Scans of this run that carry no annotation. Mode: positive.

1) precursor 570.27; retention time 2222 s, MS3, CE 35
Peak m/z;height
244.117;4.3
325.283;4.4
327.128;6.1
340.333;23.1
341.352;6.0
358.268;56.2
411.230;5.8
438.575;7.0
439.867;8.3
456.279;14.1
457.271;11.0
471.158;6.3
508.347;14.6
525.426;7.9
535.262;14.4
536.223;16.8
542.310;16.4
552.572;32.5
553.421;100.0

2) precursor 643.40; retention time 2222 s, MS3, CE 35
Peak m/z;height
284.132;20.6
365.148;8.4
369.301;13.4
397.183;50.0
468.365;18.1
478.259;20.0
496.308;100.0
625.405;10.4

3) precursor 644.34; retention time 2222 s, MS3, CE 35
Peak m/z;height
284.091;32.9
285.161;11.9
320.283;8.0
365.187;5.5
366.151;6.2
369.169;17.3
370.254;13.7
397.258;60.2
398.299;36.9
450.236;6.3
451.366;5.3
468.341;23.9
469.382;13.2
478.351;28.5
479.352;30.6
496.337;100.0
497.407;98.6
625.281;5.5
626.424;12.2

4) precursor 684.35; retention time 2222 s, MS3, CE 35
Peak m/z;height
358.404;4.1
438.149;4.1
439.204;5.3
441.263;4.6
454.284;4.8
455.485;4.5
457.194;4.2
471.312;5.2
472.344;25.1
508.222;5.7
535.798;5.0
536.408;4.5
552.344;8.3
553.407;12.7
554.207;4.9
569.375;7.1
571.341;4.2
621.437;5.9
638.443;6.6
639.392;12.5
649.433;20.9
650.328;4.6
665.272;4.4
666.329;35.8
667.302;100.0

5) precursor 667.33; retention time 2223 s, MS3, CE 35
Peak m/z;height
327.690;4.4
383.323;7.1
393.514;8.6
406.274;4.4
409.904;5.7
411.309;7.5
421.123;12.7
437.297;5.8
455.107;38.9
492.392;4.5
508.388;48.1
536.083;49.3
537.085;11.0
550.349;6.6
552.242;15.2
554.178;35.2
568.189;27.4
621.269;34.6
622.362;36.8
631.352;11.5
638.244;4.5
639.337;40.5
649.268;100.0
650.364;27.3

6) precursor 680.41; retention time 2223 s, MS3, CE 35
Peak m/z;height
226.093;7.6
339.242;4.1
355.149;23.7
436.455;7.2
437.346;16.5
452.428;4.2
454.293;19.8
455.270;7.8
532.337;4.2
563.255;7.3
566.025;9.0
567.341;16.3
581.196;9.9
635.564;6.4
645.316;21.9
652.428;51.7
662.394;85.1
663.399;100.0

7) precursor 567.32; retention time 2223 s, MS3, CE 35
Peak m/z;height
226.216;27.1
240.030;12.0
339.351;17.2
340.208;5.1
355.248;52.2
357.241;10.8
424.652;5.4
433.343;7.4
435.115;8.5
436.466;6.3
438.250;8.0
450.202;13.7
452.323;14.1
453.184;5.1
454.284;17.6
521.167;6.3
532.059;23.2
532.688;7.3
539.481;47.4
549.361;100.0
550.348;74.0

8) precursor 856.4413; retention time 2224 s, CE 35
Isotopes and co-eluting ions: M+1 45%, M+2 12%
Peak m/z;height
496.313;4.2
610.469;10.9
643.409;100.0
692.354;6.0
709.404;18.2

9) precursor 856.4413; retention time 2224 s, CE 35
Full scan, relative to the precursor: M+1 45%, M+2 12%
Peak m/z;height
610.384;10.9
611.433;4.5
643.387;100.0
644.454;35.4
692.334;6.2
709.421;19.0
710.414;8.3

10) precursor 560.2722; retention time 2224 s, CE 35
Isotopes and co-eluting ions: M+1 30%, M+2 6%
Peak m/z;height
245.116;68.6
316.165;27.4
392.212;100.0
411.178;4.0
413.318;4.4
542.298;11.9

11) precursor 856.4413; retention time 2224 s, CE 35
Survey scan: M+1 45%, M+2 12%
Peak m/z;height
497.389;4.6
594.368;4.0
610.541;6.0
611.396;10.4
643.408;31.8
644.401;100.0
645.473;40.6
693.424;4.3
709.592;5.9
710.499;17.5
711.417;7.5

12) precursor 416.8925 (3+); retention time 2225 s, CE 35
Peak m/z;height
354.429;4.6
361.041;17.6
393.446;100.0
467.529;27.6
541.085;92.9
542.275;5.6
589.628;34.8
608.480;4.1
641.428;4.2

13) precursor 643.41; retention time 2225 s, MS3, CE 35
Peak m/z;height
284.193;22.3
365.189;8.7
369.386;12.6
397.302;49.9
450.316;4.0
468.389;17.0
478.393;25.3
496.382;100.0
625.364;15.8

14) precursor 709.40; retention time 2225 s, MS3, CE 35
Peak m/z;height
284.194;8.7
397.366;8.9
439.553;4.7
450.826;7.2
478.514;6.0
496.384;13.3
537.508;5.9
561.379;4.9
565.428;6.4
575.303;15.8
578.221;5.5
593.359;30.2
596.398;8.9
610.311;14.3
619.974;4.5
664.428;9.9
674.431;20.2
681.557;30.0
691.794;23.2
692.481;100.0

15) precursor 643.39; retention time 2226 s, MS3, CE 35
Peak m/z;height
284.086;17.2
365.387;6.6
369.252;10.3
397.307;53.7
450.369;6.2
468.273;20.6
478.360;22.8
496.343;100.0
625.420;12.1

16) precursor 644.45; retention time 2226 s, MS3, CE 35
Peak m/z;height
284.048;12.5
285.247;17.2
366.194;7.5
369.313;6.1
370.326;16.6
397.278;24.3
398.299;44.5
468.177;5.3
469.367;22.3
478.361;6.3
479.341;20.8
496.315;24.4
497.317;100.0
626.407;12.1

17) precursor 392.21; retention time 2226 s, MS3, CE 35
Peak m/z;height
217.065;18.4
245.053;100.0
374.253;6.7

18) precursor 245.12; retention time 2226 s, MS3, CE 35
Peak m/z;height
69.951;12.2
147.913;100.0
199.064;9.5
217.036;66.6
227.119;55.8

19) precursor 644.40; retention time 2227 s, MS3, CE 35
Peak m/z;height
284.174;14.8
285.236;12.2
365.230;7.5
366.287;6.6
369.323;6.7
370.284;8.7
397.246;25.4
398.215;37.5
451.211;4.7
468.458;4.6
469.437;19.3
478.234;7.5
479.367;24.3
496.306;24.3
497.306;100.0
626.395;11.5

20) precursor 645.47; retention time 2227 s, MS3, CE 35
Peak m/z;height
284.051;14.5
285.189;9.2
286.195;5.4
343.225;5.0
366.366;7.8
367.186;4.6
369.143;9.1
370.160;8.8
371.302;13.9
397.027;14.2
398.227;30.5
399.262;32.1
468.603;5.4
469.564;10.5
470.407;11.9
478.472;5.8
479.450;6.8
480.459;22.3
496.414;26.8
497.336;36.0
498.408;100.0
627.361;24.4

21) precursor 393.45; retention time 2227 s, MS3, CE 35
Peak m/z;height
119.967;7.5
121.197;5.1
128.934;9.6
199.461;14.0
217.096;86.6
218.287;8.1
222.563;9.5
227.055;43.3
239.922;4.3
245.082;100.0
246.178;11.1
295.865;18.0
304.755;73.1
305.435;4.9
306.461;6.7
326.282;17.3
327.211;14.6
345.462;6.3
350.256;11.2
351.238;5.6
354.303;55.0
354.961;8.6
385.891;9.6
387.342;9.0

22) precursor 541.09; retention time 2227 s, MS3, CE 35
Peak m/z;height
245.077;13.2
409.942;5.0
410.560;5.2
418.732;5.9
445.217;4.1
458.295;10.0
459.006;7.7
461.559;6.4
462.335;4.1
467.561;73.5
468.510;5.1
473.366;8.1
523.093;5.8
524.020;5.6
532.011;100.0

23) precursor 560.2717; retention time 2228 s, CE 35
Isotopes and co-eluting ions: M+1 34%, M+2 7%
Peak m/z;height
245.113;60.6
316.168;23.3
392.201;100.0
413.255;4.5
489.275;5.0
542.271;9.9

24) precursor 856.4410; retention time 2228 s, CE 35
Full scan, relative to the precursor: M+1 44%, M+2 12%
Peak m/z;height
497.405;4.0
610.408;5.9
611.396;11.1
643.415;35.0
644.374;100.0
645.396;29.9
693.344;5.1
709.629;5.5
710.467;22.2
711.492;5.8

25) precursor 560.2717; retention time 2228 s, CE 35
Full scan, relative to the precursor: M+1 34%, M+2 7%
Peak m/z;height
245.119;69.3
246.180;6.1
316.183;23.7
317.182;4.2
392.223;100.0
393.198;21.1
542.284;9.4

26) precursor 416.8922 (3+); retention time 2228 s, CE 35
Peak m/z;height
354.466;5.0
361.026;15.3
393.459;100.0
461.455;4.6
467.566;28.2
541.076;92.9
542.286;6.7
589.582;33.5
641.399;4.0

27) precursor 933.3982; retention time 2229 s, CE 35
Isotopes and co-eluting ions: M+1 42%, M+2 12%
Peak m/z;height
553.322;19.4
609.270;5.7
636.464;19.4
651.340;20.1
654.393;49.6
689.276;4.0
734.318;24.2
752.446;24.2
799.389;4.9
817.412;34.3
835.433;100.0
883.663;5.1
915.381;76.4
916.388;4.0

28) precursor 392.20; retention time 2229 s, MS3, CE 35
Peak m/z;height
148.014;4.9
217.129;15.0
245.070;100.0
374.161;5.1

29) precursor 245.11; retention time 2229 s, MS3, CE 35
Peak m/z;height
69.914;8.7
115.995;6.5
130.014;7.2
148.046;100.0
199.066;15.5
216.950;61.2
227.163;88.7

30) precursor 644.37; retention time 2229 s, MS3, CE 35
Peak m/z;height
284.182;14.8
285.084;11.9
365.171;8.3
366.177;5.6
369.225;8.3
370.264;11.3
397.224;34.0
398.316;52.0
451.362;5.7
468.419;9.4
469.300;16.8
478.307;5.8
479.319;29.1
496.496;33.0
497.356;100.0
626.353;18.2

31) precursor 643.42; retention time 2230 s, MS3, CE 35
Peak m/z;height
283.646;6.1
284.274;12.0
320.108;4.5
365.185;5.7
369.389;9.3
397.350;72.9
450.406;6.4
468.273;12.4
478.426;27.2
496.367;100.0
497.320;4.0
625.459;13.7

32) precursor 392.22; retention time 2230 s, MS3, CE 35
Peak m/z;height
217.108;12.8
245.072;100.0
374.261;4.8

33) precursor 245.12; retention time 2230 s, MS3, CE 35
Peak m/z;height
69.992;14.7
147.986;93.7
183.249;4.5
199.090;28.4
217.072;75.0
227.106;100.0

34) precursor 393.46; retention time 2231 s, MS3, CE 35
Peak m/z;height
119.773;10.8
130.072;6.2
199.087;17.5
205.106;12.5
217.111;70.4
218.316;6.7
227.358;12.7
245.109;100.0
246.079;14.2
279.247;12.4
295.819;25.1
296.690;17.4
304.690;55.5
326.303;5.1
354.293;60.6
354.894;18.0

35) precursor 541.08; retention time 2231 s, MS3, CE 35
Peak m/z;height
245.102;6.4
374.093;7.0
410.030;19.8
418.903;8.7
443.455;7.9
445.388;5.4
458.630;9.2
461.330;13.6
467.493;100.0
473.268;6.5
474.261;6.1
523.409;13.0
531.859;85.8
532.537;30.9

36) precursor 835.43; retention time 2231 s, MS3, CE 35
Peak m/z;height
310.186;8.7
327.175;15.1
355.040;6.9
382.365;5.9
423.315;4.8
424.279;14.2
428.230;12.8
439.286;5.6
440.354;9.8
535.458;13.4
536.382;52.6
541.430;4.9
553.386;57.4
574.236;5.4
591.253;19.1
609.509;37.8
626.371;8.2
636.317;27.9
637.403;9.4
654.528;80.7
704.228;6.7
722.307;13.8
749.855;5.3
750.460;4.7
799.622;11.2
800.491;7.2
817.477;100.0
818.647;10.0

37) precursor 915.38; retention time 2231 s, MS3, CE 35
Peak m/z;height
591.219;5.0
817.407;100.0

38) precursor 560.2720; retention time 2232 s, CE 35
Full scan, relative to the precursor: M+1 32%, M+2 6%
Peak m/z;height
245.157;61.8
316.202;25.2
392.287;100.0
542.412;13.1

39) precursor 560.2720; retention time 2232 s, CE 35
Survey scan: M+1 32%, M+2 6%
Peak m/z;height
245.085;70.1
246.084;9.6
316.145;25.5
317.234;4.8
392.221;100.0
393.309;25.1
413.256;4.5
542.273;9.1

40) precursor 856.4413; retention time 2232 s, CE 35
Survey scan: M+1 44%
Peak m/z;height
497.384;4.4
610.412;4.1
611.389;12.8
643.565;46.0
644.445;100.0
645.403;33.8
693.321;6.0
709.535;5.5
710.461;19.8
711.512;7.7

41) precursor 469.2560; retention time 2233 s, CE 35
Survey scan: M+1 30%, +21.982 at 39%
Peak m/z;height
157.060;7.6
245.204;7.3
259.205;11.9
276.300;12.9
287.267;11.2
304.231;48.9
305.279;14.6
322.329;33.4
433.388;13.2
451.506;10.4
452.389;100.0

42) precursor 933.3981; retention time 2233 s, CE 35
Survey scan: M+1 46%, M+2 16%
Peak m/z;height
522.172;4.6
553.448;18.4
636.407;23.3
651.239;18.0
654.455;51.3
689.344;4.4
734.220;26.7
752.361;22.4
758.429;9.0
817.517;31.7
835.451;100.0
915.385;88.6

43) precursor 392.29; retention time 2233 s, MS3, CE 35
Peak m/z;height
217.071;15.4
245.171;100.0
374.134;6.6

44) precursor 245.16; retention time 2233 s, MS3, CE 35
Peak m/z;height
70.003;9.2
120.070;6.1
129.949;9.5
147.994;100.0
183.957;5.1
199.332;10.1
200.954;6.4
217.085;70.9
227.173;84.9

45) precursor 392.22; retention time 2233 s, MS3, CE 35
Peak m/z;height
217.171;13.8
245.042;100.0
374.246;10.1

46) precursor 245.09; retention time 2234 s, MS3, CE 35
Peak m/z;height
69.880;37.6
114.880;4.9
115.953;9.5
130.083;7.1
148.099;93.6
199.299;9.9
217.095;100.0
227.154;92.6

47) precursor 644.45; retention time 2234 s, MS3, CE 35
Peak m/z;height
284.086;13.4
285.154;12.0
365.123;7.2
366.230;5.4
369.381;9.2
370.265;9.1
397.271;18.9
398.249;36.6
451.378;4.2
468.406;7.5
469.315;17.1
478.526;6.8
479.389;26.2
496.315;23.7
497.329;100.0
626.433;10.5

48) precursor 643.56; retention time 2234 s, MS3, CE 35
Peak m/z;height
284.127;32.0
285.079;7.9
300.192;5.9
365.275;10.3
366.074;4.1
369.289;17.1
370.250;7.5
383.344;4.3
397.224;57.8
398.276;30.8
450.292;4.5
451.278;6.2
468.280;17.7
469.310;14.0
478.335;22.5
479.293;15.5
496.302;100.0
497.284;60.3
625.289;17.5
626.473;9.2

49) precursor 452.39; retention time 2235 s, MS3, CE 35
Peak m/z;height
244.218;6.3
259.218;100.0
287.118;59.8
305.143;51.8
435.399;5.5

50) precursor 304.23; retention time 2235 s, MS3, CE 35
Peak m/z;height
244.294;19.7
245.164;63.5
276.263;42.3
287.231;100.0

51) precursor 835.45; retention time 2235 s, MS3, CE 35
Peak m/z;height
310.189;8.2
313.465;9.6
327.265;18.1
329.876;7.0
359.516;12.3
422.505;7.3
424.259;21.6
428.364;20.2
440.422;8.0
523.344;18.0
525.313;11.7
536.342;30.4
541.345;10.1
553.525;86.4
556.457;7.7
591.287;29.2
608.762;7.9
609.459;53.3
619.373;13.1
636.461;44.8
637.401;26.7
654.407;89.0
722.309;29.7
750.643;8.7
799.558;18.8
800.336;11.2
817.484;100.0
818.433;20.6

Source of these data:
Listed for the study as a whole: food metagenome, blank sample
Acquired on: LTQ-FT (Thermo Fisher Scientific)
Sample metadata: organism: food metagenome; food: Cheeses (processed)
Study: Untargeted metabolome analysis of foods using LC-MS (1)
